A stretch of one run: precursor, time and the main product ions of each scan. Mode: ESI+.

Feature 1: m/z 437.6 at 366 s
peak_list <- data.frame(m_z = c(112.9, 168.8, 192.8, 244.8, 259.8, 265.9, 267.2, 268.6, 281.5, 282.7, 283.0, 283.8, 286.9, 302.6, 306.5, 308.5, 322.7, 342.8, 359.5, 404.5, 410.5, 415.3),
  intensity = c(57, 49, 49, 47, 48, 50, 58, 100, 53, 60, 54, 57, 48, 50, 63, 49, 60, 51, 48, 53, 49, 48))

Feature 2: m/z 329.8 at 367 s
peak_list <- data.frame(m_z = c(63.7, 75.8, 105.9, 106.9, 125.5, 128.9, 136.7, 146.9, 151.7, 163.8, 169.3, 172.8, 196.6, 226.1, 228.7, 267.9, 271.0, 276.0, 283.8, 291.0, 311.8, 329.8),
  intensity = c(15, 11, 37, 13, 17, 13, 12, 12, 13, 12, 15, 14, 11, 11, 15, 12, 11, 13, 24, 12, 22, 100))

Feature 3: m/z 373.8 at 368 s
peak_list <- data.frame(m_z = c(174.8, 180.2, 202.6, 218.7, 231.3, 239.6, 267.9, 268.3, 271.4, 273.1, 304.4, 311.8, 312.8, 313.8, 323.8, 330.4, 334.4, 337.3, 347.5, 354.3, 355.3, 373.8),
  intensity = c(13, 12, 16, 15, 15, 14, 25, 18, 17, 13, 13, 100, 20, 14, 48, 14, 13, 11, 13, 16, 14, 24))

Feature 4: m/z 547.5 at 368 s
peak_list <- data.frame(m_z = c(99.8, 103.9, 106.3, 165.8, 183.8, 184.8, 195.9, 217.7, 255.7, 255.9, 284.2, 295.8, 299.8, 325.0, 326.6, 331.6, 351.8, 354.3, 424.6, 486.9, 505.5, 531.5),
  intensity = c(15, 32, 15, 12, 100, 13, 13, 13, 13, 14, 15, 13, 13, 15, 13, 15, 16, 16, 14, 15, 13, 13))

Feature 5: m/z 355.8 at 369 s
peak_list <- data.frame(m_z = c(101.9, 105.9, 123.9, 143.5, 157.8, 184.2, 203.2, 212.6, 230.6, 236.9, 237.1, 291.4, 293.8, 295.9, 311.8, 335.8, 337.8, 338.8, 339.6, 353.5, 353.8, 355.8),
  intensity = c(16, 28, 15, 13, 14, 14, 14, 14, 14, 17, 16, 16, 13, 21, 14, 15, 18, 14, 14, 15, 46, 100))

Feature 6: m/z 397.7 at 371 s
peak_list <- data.frame(m_z = c(103.9, 134.7, 166.8, 172.7, 182.7, 183.8, 200.9, 216.9, 227.8, 240.5, 276.2, 293.6, 323.6, 335.8, 336.7, 337.8, 348.8, 353.6, 379.4, 381.7, 395.7, 397.8),
  intensity = c(20, 18, 19, 19, 20, 23, 17, 18, 27, 22, 23, 18, 18, 25, 18, 100, 21, 18, 22, 21, 50, 18))

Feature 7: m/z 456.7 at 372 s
peak_list <- data.frame(m_z = c(97.5, 115.9, 159.8, 176.7, 196.8, 274.0, 281.8, 292.7, 312.8, 313.8, 314.8, 320.7, 330.9, 352.7, 353.8, 379.7, 397.5, 397.7, 400.2, 416.6, 456.6, 456.7),
  intensity = c(48, 99, 56, 61, 45, 49, 55, 53, 100, 86, 58, 58, 51, 53, 47, 65, 49, 55, 49, 53, 53, 67))

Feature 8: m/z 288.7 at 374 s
peak_list <- data.frame(m_z = c(103.9, 129.3, 138.3, 150.2, 157.3, 158.8, 159.3, 162.7, 166.3, 183.8, 195.8, 210.6, 212.6, 222.5, 223.7, 239.7, 246.7, 246.7, 254.5, 271.2, 285.9, 286.9),
  intensity = c(30, 30, 38, 33, 100, 38, 29, 32, 39, 30, 30, 29, 37, 35, 29, 31, 33, 29, 30, 23, 43, 33))

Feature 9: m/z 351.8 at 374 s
peak_list <- data.frame(m_z = c(103.9, 116.4, 122.9, 134.7, 139.8, 150.9, 154.7, 154.9, 175.7, 230.5, 236.8, 240.6, 242.7, 248.5, 265.5, 275.4, 289.4, 326.4, 328.3, 334.4, 335.8, 338.7),
  intensity = c(48, 45, 47, 50, 56, 41, 41, 52, 56, 43, 51, 58, 52, 57, 43, 49, 45, 49, 48, 68, 100, 41))

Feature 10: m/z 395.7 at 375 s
peak_list <- data.frame(m_z = c(130.0, 136.7, 154.7, 157.3, 179.8, 183.7, 205.2, 210.6, 218.0, 242.6, 256.8, 267.2, 289.0, 319.5, 319.8, 335.8, 353.8, 354.3, 359.3, 379.7, 392.6, 395.7),
  intensity = c(51, 51, 47, 72, 55, 51, 60, 46, 51, 51, 44, 48, 58, 59, 63, 58, 68, 42, 54, 40, 53, 100))

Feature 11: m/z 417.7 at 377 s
peak_list <- data.frame(m_z = c(101.9, 103.9, 139.8, 202.8, 208.7, 225.8, 252.5, 255.8, 267.9, 284.2, 303.1, 311.8, 312.8, 313.3, 324.4, 329.4, 355.8, 356.8, 367.8, 374.6, 415.7, 417.7),
  intensity = c(42, 42, 40, 45, 42, 41, 41, 49, 41, 46, 42, 72, 53, 42, 58, 54, 100, 42, 59, 40, 58, 70))

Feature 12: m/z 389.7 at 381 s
peak_list <- data.frame(m_z = c(64.1, 103.9, 117.9, 131.9, 134.3, 148.8, 165.8, 166.8, 188.7, 192.8, 204.2, 254.9, 265.9, 297.8, 298.8, 301.8, 327.8, 334.4, 341.8, 342.8, 389.7, 389.8),
  intensity = c(10, 17, 11, 12, 9, 10, 17, 11, 11, 11, 12, 10, 9, 100, 28, 9, 15, 9, 13, 15, 32, 11))

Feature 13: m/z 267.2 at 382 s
peak_list <- data.frame(m_z = c(95.1, 111.6, 112.8, 118.7, 129.3, 132.9, 138.3, 138.8, 140.3, 157.3, 158.8, 162.7, 166.3, 175.3, 180.7, 183.8, 183.8, 184.8, 192.6, 210.6, 225.6, 239.6),
  intensity = c(21, 22, 43, 27, 91, 20, 100, 22, 23, 27, 26, 22, 41, 22, 34, 87, 19, 20, 49, 22, 36, 25))

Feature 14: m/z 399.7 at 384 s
peak_list <- data.frame(m_z = c(50.6, 66.9, 102.8, 104.4, 131.3, 148.3, 154.7, 196.2, 204.3, 212.3, 266.7, 275.4, 337.8, 338.8, 339.8, 352.6, 356.6, 359.6, 382.7, 396.7, 397.7, 399.7),
  intensity = c(19, 25, 19, 19, 25, 19, 19, 26, 27, 18, 23, 18, 77, 23, 29, 19, 19, 20, 25, 20, 20, 100))

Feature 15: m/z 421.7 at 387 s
peak_list <- data.frame(m_z = c(147.8, 196.7, 198.8, 206.8, 219.7, 224.5, 276.9, 278.7, 279.8, 290.6, 302.7, 307.7, 318.5, 339.1, 351.3, 355.5, 356.6, 362.9, 399.2, 418.5, 419.6, 421.7),
  intensity = c(11, 11, 8, 9, 11, 13, 10, 12, 9, 8, 8, 8, 10, 8, 8, 8, 8, 9, 10, 8, 8, 100))

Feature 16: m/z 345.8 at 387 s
peak_list <- data.frame(m_z = c(93.3, 105.9, 127.8, 130.7, 153.8, 167.6, 174.1, 184.7, 209.7, 222.6, 228.6, 236.3, 239.9, 276.7, 282.8, 287.5, 297.8, 304.6, 320.4, 320.9, 342.8, 345.8),
  intensity = c(56, 45, 38, 32, 44, 31, 30, 52, 55, 35, 36, 35, 79, 30, 46, 34, 100, 46, 42, 44, 38, 39))

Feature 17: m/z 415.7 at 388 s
peak_list <- data.frame(m_z = c(150.8, 159.7, 163.6, 165.8, 166.8, 194.7, 205.2, 227.7, 237.3, 255.8, 256.5, 266.7, 267.8, 279.9, 285.2, 323.0, 323.8, 324.8, 335.8, 367.8, 368.8, 415.7),
  intensity = c(19, 19, 22, 22, 18, 18, 25, 21, 24, 28, 20, 19, 24, 18, 25, 19, 100, 27, 23, 44, 22, 89))

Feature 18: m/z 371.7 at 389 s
peak_list <- data.frame(m_z = c(72.1, 101.9, 117.9, 121.9, 127.9, 148.9, 178.8, 200.9, 213.7, 215.7, 239.1, 269.7, 279.8, 291.8, 294.4, 311.8, 313.2, 323.8, 324.8, 325.8, 353.8, 371.7),
  intensity = c(17, 13, 24, 12, 14, 14, 12, 14, 16, 12, 13, 14, 11, 17, 12, 12, 12, 100, 40, 35, 24, 36))

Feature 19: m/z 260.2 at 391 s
peak_list <- data.frame(m_z = c(71.9, 82.2, 103.9, 112.8, 127.6, 129.3, 130.8, 133.3, 136.7, 138.3, 147.3, 154.8, 157.3, 162.7, 180.7, 183.8, 200.6, 203.8, 216.6, 229.9, 234.6, 239.6),
  intensity = c(33, 42, 49, 78, 46, 54, 36, 42, 36, 100, 42, 36, 45, 37, 56, 70, 71, 46, 44, 38, 37, 43))

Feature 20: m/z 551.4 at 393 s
peak_list <- data.frame(m_z = c(102.9, 103.9, 104.9, 120.9, 164.9, 183.8, 184.8, 239.1, 255.1, 279.8, 286.9, 288.8, 373.3, 377.6, 412.2, 438.6, 460.5, 465.5, 508.3, 548.5, 549.6, 551.5),
  intensity = c(26, 22, 25, 22, 22, 100, 26, 29, 26, 25, 24, 25, 24, 22, 32, 25, 37, 23, 26, 23, 26, 25))

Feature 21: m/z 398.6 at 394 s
peak_list <- data.frame(m_z = c(45.2, 73.1, 109.9, 110.9, 124.8, 128.9, 132.9, 135.8, 142.8, 143.9, 200.8, 236.0, 253.6, 256.8, 315.7, 332.7, 337.8, 338.8, 339.8, 349.3, 377.3, 381.8),
  intensity = c(54, 68, 64, 67, 59, 55, 87, 65, 71, 75, 58, 71, 67, 57, 58, 64, 100, 67, 85, 64, 62, 57))

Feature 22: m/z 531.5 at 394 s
peak_list <- data.frame(m_z = c(103.9, 120.8, 128.9, 146.7, 199.9, 227.9, 255.9, 264.8, 266.7, 326.8, 336.6, 346.6, 386.4, 410.9, 450.2, 465.9, 469.7, 470.5, 472.5, 472.6, 474.6, 528.3),
  intensity = c(100, 22, 29, 24, 23, 22, 50, 24, 25, 23, 24, 24, 29, 29, 22, 24, 23, 48, 54, 48, 25, 23))

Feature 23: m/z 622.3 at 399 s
peak_list <- data.frame(m_z = c(154.3, 194.8, 264.6, 282.3, 282.6, 303.5, 338.6, 340.8, 341.8, 350.3, 352.7, 356.5, 388.2, 442.5, 529.4, 532.5, 552.1, 569.4, 573.3, 618.4, 619.4, 620.4),
  intensity = c(30, 42, 71, 32, 100, 33, 29, 77, 29, 37, 33, 29, 31, 71, 30, 36, 29, 33, 33, 31, 30, 47))

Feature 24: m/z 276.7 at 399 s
peak_list <- data.frame(m_z = c(45.6, 80.1, 103.9, 111.8, 123.8, 136.7, 146.9, 148.8, 159.5, 162.7, 165.8, 167.8, 168.2, 168.7, 174.7, 188.7, 194.7, 213.6, 216.6, 216.7, 234.6, 242.5),
  intensity = c(35, 29, 35, 36, 25, 36, 37, 35, 40, 100, 36, 36, 32, 37, 35, 37, 35, 40, 58, 40, 40, 51))

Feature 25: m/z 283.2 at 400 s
peak_list <- data.frame(m_z = c(81.1, 94.9, 94.9, 103.9, 130.3, 138.1, 138.8, 149.3, 192.6, 194.7, 199.6, 208.8, 212.7, 215.3, 226.6, 229.7, 235.5, 239.6, 244.5, 252.0, 260.8, 265.9),
  intensity = c(69, 75, 75, 80, 95, 78, 76, 87, 98, 71, 64, 78, 80, 100, 98, 85, 78, 95, 67, 96, 76, 82))

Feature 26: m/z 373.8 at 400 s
peak_list <- data.frame(m_z = c(117.9, 118.4, 118.9, 136.7, 176.7, 217.8, 229.8, 239.6, 244.7, 257.6, 282.8, 283.8, 292.4, 312.6, 316.7, 325.8, 326.8, 328.4, 330.7, 355.8, 358.4, 373.8),
  intensity = c(43, 33, 32, 32, 28, 34, 25, 28, 30, 31, 57, 33, 31, 37, 33, 100, 31, 26, 31, 32, 26, 39))

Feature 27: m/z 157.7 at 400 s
peak_list <- data.frame(m_z = c(84.8, 88.8, 95.8, 97.4, 110.9, 115.8, 116.7, 120.7, 124.9, 124.9, 133.8, 133.8, 134.7, 134.8),
  intensity = c(46, 100, 35, 16, 41, 51, 58, 16, 15, 18, 52, 12, 42, 33))

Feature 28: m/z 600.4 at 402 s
peak_list <- data.frame(m_z = c(69.0, 100.8, 110.9, 154.8, 205.8, 226.6, 243.6, 260.6, 266.8, 272.7, 282.7, 302.9, 340.8, 341.8, 394.6, 409.5, 420.6, 440.4, 450.1, 461.6, 511.9, 530.2),
  intensity = c(30, 28, 41, 28, 32, 28, 28, 27, 30, 31, 31, 32, 100, 51, 27, 29, 28, 32, 27, 29, 37, 35))

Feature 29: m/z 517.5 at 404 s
peak_list <- data.frame(m_z = c(103.9, 146.7, 191.0, 201.8, 237.7, 263.7, 301.7, 363.3, 375.9, 410.5, 413.8, 420.2, 430.6, 432.5, 458.5, 459.6, 466.4, 504.2, 514.5, 517.4, 517.5, 517.6),
  intensity = c(91, 42, 39, 48, 37, 38, 40, 37, 40, 43, 41, 37, 41, 42, 100, 57, 45, 55, 41, 50, 42, 41))

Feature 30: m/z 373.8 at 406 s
peak_list <- data.frame(m_z = c(48.1, 99.8, 114.9, 117.9, 118.7, 216.7, 254.7, 256.6, 260.7, 272.4, 280.6, 296.4, 300.4, 306.7, 309.8, 311.8, 316.5, 323.8, 325.8, 347.5, 356.8, 370.8),
  intensity = c(30, 42, 28, 39, 32, 31, 30, 34, 30, 27, 29, 29, 35, 33, 47, 71, 80, 40, 100, 37, 39, 32))

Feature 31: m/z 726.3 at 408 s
peak_list <- data.frame(m_z = c(183.8, 282.6, 352.7, 365.6, 387.7, 446.6, 451.6, 452.3, 506.2, 509.5, 517.5, 534.0, 540.5, 543.3, 545.1, 569.6, 569.6, 573.6, 574.6, 587.6, 726.1, 726.3),
  intensity = c(18, 20, 22, 21, 21, 21, 17, 23, 25, 22, 29, 22, 19, 20, 20, 23, 21, 17, 27, 18, 21, 100))

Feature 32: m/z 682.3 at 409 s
peak_list <- data.frame(m_z = c(60.8, 77.3, 115.8, 132.9, 162.9, 174.8, 197.7, 250.7, 254.7, 257.8, 288.5, 347.8, 364.6, 373.6, 380.7, 541.6, 542.6, 543.7, 589.3, 639.3, 680.3, 682.3),
  intensity = c(16, 18, 14, 19, 19, 17, 15, 14, 16, 14, 21, 16, 15, 15, 15, 25, 28, 17, 17, 18, 24, 100))

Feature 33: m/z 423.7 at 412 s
peak_list <- data.frame(m_z = c(110.5, 134.9, 138.3, 147.7, 157.3, 164.8, 202.2, 204.8, 218.7, 222.6, 254.5, 258.5, 308.4, 323.5, 324.9, 330.7, 354.1, 354.6, 363.8, 395.6, 420.6, 423.7),
  intensity = c(25, 23, 25, 22, 24, 20, 21, 24, 24, 22, 23, 25, 20, 26, 29, 23, 20, 20, 26, 21, 24, 100))

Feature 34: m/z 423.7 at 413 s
peak_list <- data.frame(m_z = c(118.9, 148.9, 182.7, 188.9, 203.4, 208.6, 219.6, 224.5, 232.0, 234.8, 272.5, 304.4, 306.5, 314.7, 317.4, 342.3, 344.6, 375.6, 417.5, 418.5, 421.5, 423.7),
  intensity = c(15, 21, 17, 15, 17, 16, 18, 19, 30, 17, 19, 14, 18, 15, 18, 21, 19, 18, 15, 16, 16, 100))

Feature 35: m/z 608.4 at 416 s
peak_list <- data.frame(m_z = c(100.0, 224.5, 264.7, 269.7, 312.7, 314.7, 319.7, 335.7, 353.7, 376.3, 428.6, 429.3, 429.6, 442.6, 464.5, 476.4, 500.0, 505.5, 515.5, 561.4, 604.4, 608.4),
  intensity = c(48, 41, 54, 48, 42, 94, 54, 63, 46, 46, 43, 57, 53, 44, 58, 53, 43, 42, 42, 46, 46, 100))

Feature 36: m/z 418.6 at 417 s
peak_list <- data.frame(m_z = c(133.4, 138.3, 149.9, 157.3, 159.7, 160.8, 172.9, 180.7, 207.2, 222.7, 229.0, 255.9, 257.2, 293.7, 301.7, 304.7, 310.7, 310.8, 314.7, 330.7, 334.6, 418.6),
  intensity = c(31, 24, 22, 24, 20, 22, 30, 21, 25, 22, 20, 28, 23, 21, 21, 21, 22, 22, 20, 20, 22, 100))

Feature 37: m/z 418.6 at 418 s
peak_list <- data.frame(m_z = c(103.9, 138.3, 149.3, 158.9, 164.8, 165.8, 174.8, 204.7, 210.6, 229.7, 235.8, 238.1, 238.8, 274.7, 320.6, 342.3, 352.6, 358.7, 362.7, 416.7, 418.5, 418.6),
  intensity = c(48, 54, 70, 48, 52, 53, 52, 50, 41, 42, 49, 51, 47, 42, 41, 54, 42, 42, 42, 41, 54, 100))

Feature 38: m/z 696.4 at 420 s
peak_list <- data.frame(m_z = c(183.8, 184.8, 255.8, 283.8, 330.6, 337.7, 361.8, 366.6, 407.6, 450.9, 537.6, 538.6, 541.6, 542.6, 555.6, 556.6, 557.6, 559.6, 560.7, 639.4, 640.5, 658.2),
  intensity = c(79, 36, 43, 34, 43, 43, 65, 34, 36, 40, 43, 67, 71, 34, 80, 60, 39, 47, 34, 100, 50, 34))

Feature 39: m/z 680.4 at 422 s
peak_list <- data.frame(m_z = c(163.9, 190.9, 215.8, 234.8, 240.8, 324.6, 324.7, 338.0, 346.6, 408.1, 412.5, 520.7, 529.1, 541.6, 542.6, 543.6, 564.2, 576.4, 585.8, 635.4, 637.2, 680.5),
  intensity = c(51, 72, 43, 41, 48, 46, 41, 43, 44, 52, 46, 100, 51, 98, 66, 43, 45, 43, 47, 46, 47, 65))

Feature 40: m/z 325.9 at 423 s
peak_list <- data.frame(m_z = c(109.6, 112.8, 136.7, 138.3, 139.3, 172.7, 184.9, 185.9, 186.8, 186.9, 194.8, 207.9, 214.6, 219.8, 237.7, 252.6, 252.7, 289.1, 294.8, 311.6, 312.5, 325.9),
  intensity = c(46, 25, 28, 51, 41, 48, 33, 90, 35, 27, 37, 34, 35, 35, 37, 42, 23, 39, 39, 24, 33, 100))

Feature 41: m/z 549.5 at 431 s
peak_list <- data.frame(m_z = c(97.5, 103.9, 119.1, 122.8, 124.7, 132.0, 134.8, 172.8, 182.5, 183.8, 215.8, 218.8, 219.8, 250.0, 255.7, 283.5, 304.6, 304.7, 311.7, 367.7, 436.6, 549.6),
  intensity = c(30, 57, 22, 30, 26, 24, 25, 23, 31, 100, 23, 73, 26, 28, 28, 22, 25, 22, 23, 28, 29, 33))

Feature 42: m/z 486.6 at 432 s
peak_list <- data.frame(m_z = c(77.7, 220.6, 259.7, 265.7, 284.7, 292.1, 296.7, 348.7, 364.6, 369.6, 372.5, 379.6, 403.0, 404.1, 414.2, 415.6, 417.7, 428.2, 440.3, 447.1, 486.6, 486.9),
  intensity = c(54, 60, 65, 56, 54, 73, 63, 59, 58, 54, 53, 58, 52, 52, 52, 53, 51, 52, 75, 52, 100, 52))

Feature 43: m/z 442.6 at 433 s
peak_list <- data.frame(m_z = c(68.9, 81.1, 104.8, 152.8, 159.7, 174.8, 178.8, 180.8, 204.7, 204.9, 205.7, 227.9, 239.8, 254.8, 286.7, 302.8, 303.2, 308.7, 312.2, 329.7, 424.1, 442.6),
  intensity = c(26, 28, 32, 28, 26, 28, 25, 25, 26, 28, 26, 45, 26, 30, 26, 27, 30, 43, 26, 34, 39, 100))

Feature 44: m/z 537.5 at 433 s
peak_list <- data.frame(m_z = c(103.9, 172.9, 183.8, 186.8, 194.6, 222.7, 222.8, 228.7, 249.8, 262.7, 293.7, 300.7, 354.7, 420.2, 439.6, 472.1, 487.5, 492.4, 519.5, 535.5, 537.4, 537.5),
  intensity = c(20, 19, 100, 20, 18, 16, 15, 17, 18, 15, 18, 16, 28, 19, 16, 18, 16, 18, 15, 20, 17, 21))

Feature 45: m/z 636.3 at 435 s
peak_list <- data.frame(m_z = c(60.2, 143.0, 301.7, 304.7, 306.7, 334.7, 348.7, 368.7, 382.6, 440.1, 477.1, 492.5, 511.9, 574.4, 579.4, 580.3, 580.3, 580.5, 581.3, 632.3, 633.4, 636.2),
  intensity = c(57, 42, 100, 44, 50, 46, 48, 57, 43, 48, 46, 64, 44, 61, 41, 63, 86, 51, 73, 43, 48, 42))

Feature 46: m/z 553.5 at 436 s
peak_list <- data.frame(m_z = c(55.5, 72.7, 110.9, 172.7, 183.8, 192.8, 268.5, 281.8, 282.7, 300.7, 303.6, 336.6, 339.8, 363.6, 368.7, 369.7, 438.4, 452.2, 551.4, 551.5, 553.5, 553.5),
  intensity = c(57, 48, 49, 49, 67, 51, 58, 51, 54, 63, 60, 57, 49, 55, 100, 96, 54, 48, 58, 52, 99, 85))

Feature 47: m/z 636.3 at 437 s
peak_list <- data.frame(m_z = c(156.9, 183.8, 194.8, 196.8, 226.6, 302.7, 306.7, 308.7, 311.8, 312.9, 362.3, 366.3, 376.4, 382.2, 406.6, 436.5, 467.1, 524.3, 580.3, 581.3, 592.7, 636.4),
  intensity = c(23, 30, 23, 21, 21, 23, 21, 21, 19, 19, 36, 26, 21, 19, 20, 22, 20, 27, 100, 36, 19, 21))

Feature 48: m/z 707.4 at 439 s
peak_list <- data.frame(m_z = c(103.9, 134.8, 136.9, 183.8, 226.6, 237.9, 324.4, 373.7, 375.6, 376.6, 380.7, 387.6, 424.6, 429.6, 537.6, 549.6, 589.0, 612.4, 686.1, 689.4, 690.4, 707.4),
  intensity = c(34, 36, 39, 32, 32, 35, 44, 34, 62, 35, 38, 34, 34, 42, 40, 47, 40, 39, 39, 38, 35, 100))

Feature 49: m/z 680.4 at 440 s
peak_list <- data.frame(m_z = c(143.8, 161.8, 214.8, 266.3, 267.7, 311.8, 342.3, 352.7, 388.6, 393.7, 394.5, 402.3, 502.7, 541.2, 541.6, 543.6, 559.6, 618.4, 678.3, 678.4, 680.3, 680.4),
  intensity = c(44, 66, 21, 25, 20, 20, 26, 100, 22, 24, 21, 22, 40, 20, 47, 22, 22, 20, 30, 21, 44, 22))

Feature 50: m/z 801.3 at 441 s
peak_list <- data.frame(m_z = c(120.9, 183.8, 196.2, 207.7, 337.8, 353.7, 365.7, 366.7, 380.5, 392.7, 439.1, 450.6, 468.7, 470.5, 470.6, 616.4, 623.7, 626.7, 673.6, 693.2, 704.0, 747.8),
  intensity = c(24, 73, 23, 20, 18, 18, 18, 100, 21, 21, 23, 20, 19, 20, 19, 19, 26, 20, 19, 19, 29, 20))

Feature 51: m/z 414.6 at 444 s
peak_list <- data.frame(m_z = c(110.9, 118.8, 126.8, 134.9, 174.8, 208.7, 220.7, 264.3, 268.0, 271.0, 292.7, 294.7, 295.7, 302.7, 312.7, 314.3, 328.3, 330.7, 366.6, 368.3, 412.7, 414.5),
  intensity = c(24, 24, 39, 28, 31, 26, 26, 27, 25, 35, 24, 34, 25, 32, 100, 27, 29, 64, 40, 39, 25, 27))

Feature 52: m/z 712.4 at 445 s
peak_list <- data.frame(m_z = c(139.8, 178.9, 183.8, 232.8, 336.7, 361.8, 362.7, 382.6, 383.6, 384.5, 420.6, 438.5, 514.5, 539.6, 555.6, 557.6, 559.6, 567.8, 573.6, 646.4, 664.4, 710.2),
  intensity = c(34, 36, 45, 38, 36, 35, 40, 45, 40, 39, 52, 36, 37, 36, 55, 47, 37, 44, 100, 40, 37, 40))

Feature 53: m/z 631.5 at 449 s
peak_list <- data.frame(m_z = c(77.6, 120.9, 122.9, 146.6, 154.8, 155.8, 172.7, 265.0, 299.7, 300.7, 301.7, 302.7, 303.8, 304.7, 334.5, 340.6, 352.7, 353.6, 353.7, 368.7, 369.7, 582.2),
  intensity = c(17, 16, 16, 20, 18, 20, 19, 18, 16, 18, 100, 79, 29, 18, 21, 22, 54, 20, 26, 60, 29, 16))

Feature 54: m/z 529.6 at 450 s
peak_list <- data.frame(m_z = c(63.3, 101.9, 118.9, 129.9, 162.7, 225.6, 227.8, 227.9, 239.6, 294.7, 326.8, 329.7, 331.4, 352.7, 362.6, 366.6, 381.2, 384.4, 398.7, 406.2, 514.5, 529.6),
  intensity = c(9, 10, 9, 11, 9, 10, 9, 100, 9, 9, 11, 12, 9, 9, 11, 10, 10, 9, 11, 9, 11, 55))

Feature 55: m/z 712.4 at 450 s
peak_list <- data.frame(m_z = c(107.8, 161.8, 171.8, 178.9, 183.8, 184.5, 204.8, 275.5, 299.8, 326.3, 348.7, 367.5, 372.6, 434.7, 456.6, 521.6, 555.6, 558.6, 573.6, 644.3, 653.4, 708.8),
  intensity = c(28, 30, 35, 30, 30, 33, 41, 32, 27, 27, 34, 27, 30, 28, 35, 37, 68, 46, 100, 33, 33, 29))

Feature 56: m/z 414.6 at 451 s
peak_list <- data.frame(m_z = c(45.5, 46.7, 101.8, 133.8, 221.8, 228.8, 248.5, 249.7, 277.4, 294.7, 300.7, 316.3, 320.7, 321.2, 330.6, 330.7, 355.5, 365.8, 366.6, 366.6, 411.5, 412.7),
  intensity = c(42, 42, 52, 41, 57, 44, 42, 45, 49, 77, 40, 46, 49, 56, 42, 79, 58, 41, 100, 58, 47, 78))

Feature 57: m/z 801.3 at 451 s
peak_list <- data.frame(m_z = c(47.5, 111.9, 134.9, 180.8, 183.8, 184.8, 194.8, 274.3, 282.6, 366.7, 366.8, 370.7, 385.6, 432.7, 435.6, 468.5, 472.5, 480.5, 488.5, 492.5, 644.5, 797.3),
  intensity = c(31, 37, 33, 30, 77, 39, 31, 38, 33, 100, 34, 33, 27, 29, 32, 30, 39, 29, 29, 39, 29, 27))

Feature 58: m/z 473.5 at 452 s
peak_list <- data.frame(m_z = c(94.9, 119.8, 126.9, 146.9, 147.2, 152.3, 170.8, 201.8, 214.7, 219.8, 230.6, 292.4, 312.7, 326.6, 349.7, 353.7, 369.5, 394.2, 398.6, 416.6, 429.5, 473.5),
  intensity = c(51, 45, 47, 52, 40, 45, 41, 48, 41, 44, 40, 44, 52, 38, 55, 45, 42, 44, 41, 44, 41, 100))

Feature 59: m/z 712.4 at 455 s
peak_list <- data.frame(m_z = c(178.9, 191.9, 334.7, 338.7, 344.4, 353.7, 388.6, 388.7, 401.3, 417.7, 430.1, 465.6, 555.5, 555.6, 558.6, 572.6, 573.6, 574.6, 575.6, 621.4, 638.5, 694.4),
  intensity = c(45, 45, 46, 47, 49, 50, 45, 50, 48, 47, 50, 47, 59, 81, 71, 53, 100, 93, 50, 45, 61, 61))

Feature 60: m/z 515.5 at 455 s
peak_list <- data.frame(m_z = c(54.6, 164.8, 186.8, 232.3, 232.7, 234.6, 249.6, 261.9, 312.8, 341.3, 347.6, 348.7, 357.2, 384.6, 404.2, 406.2, 458.6, 460.6, 498.6, 513.4, 513.5, 515.5),
  intensity = c(48, 49, 40, 52, 39, 41, 47, 39, 57, 43, 42, 41, 43, 41, 44, 46, 43, 42, 41, 46, 40, 100))

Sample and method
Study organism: Bryozoans and Tunicates
Mass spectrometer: maXis
Study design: Benthic interaction samples (mostly bryozoans and tunicates) were collected from ARMS plates in Moorea.
Preparation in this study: Extracted with ethyl acetate and methanol; UPLC-MS/MS on a Bruker maXis qTOF.
Extract: ethyl acetate and methanol
Method: UPLC-MS/MS qTOF maXis
Setting: ARMS plates, Moorea, Pacific Ocean
Dataset: Moorea Interactions 2014 UPLC-MS/MS qTOF Maxis
MassIVE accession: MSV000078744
